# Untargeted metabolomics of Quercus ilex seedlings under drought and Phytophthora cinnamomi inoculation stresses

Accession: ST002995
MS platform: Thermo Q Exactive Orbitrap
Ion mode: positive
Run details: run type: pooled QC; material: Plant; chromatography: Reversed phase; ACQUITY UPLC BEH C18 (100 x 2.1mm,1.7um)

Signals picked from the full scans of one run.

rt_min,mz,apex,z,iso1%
0.04,116.986,2.8e6,-,-
0.10,116.986,2.9e6,-,-
0.12,120.966,1.5e6,-,-
0.16,196.003,3.2e6,-,-
0.17,134.996,1.7e6,-,-
0.24,116.986,3.0e6,-,-
0.26,118.086,6.5e6,-,-
0.36,132.958,4.6e6,1,3
0.36,141.958,4.2e6,1,3
0.36,150.969,3.5e6,-,-
0.36,184.985,3.3e6,1,6
0.36,161.969,3.1e6,-,-
0.36,164.984,2.2e6,-,-
0.36,159.969,2.0e6,-,-
0.36,116.972,1.8e6,-,-
0.36,173.985,1.4e6,-,-
0.36,127.979,1.3e6,-,-
0.37,175.985,2.6e6,-,-
0.37,113.963,2.4e6,-,-
0.37,118.979,2.1e6,-,-
0.37,122.974,1.5e6,-,-
0.37,191.972,5.3e6,-,-
0.37,167.971,2.7e6,-,-
0.37,205.987,1.6e6,-,-
0.38,190.989,1.5e6,-,-
0.38,121.007,9.6e6,-,-
0.38,139.018,6.7e6,-,-
0.38,93.012,4.4e6,-,-
0.38,153.033,4.3e6,-,-
0.38,167.013,3.8e6,-,-
0.38,163.018,2.3e6,-,-
0.38,121.021,2.1e6,-,-
0.38,135.023,2.0e6,-,-
0.38,181.028,1.9e6,-,-
0.38,189.000,1.3e6,-,-
0.39,198.985,1.1e7,1,11
0.39,91.024,1.0e7,-,-
0.39,184.969,9.9e6,-,-
0.39,202.980,3.9e6,-,-
0.39,170.990,3.3e6,-,-
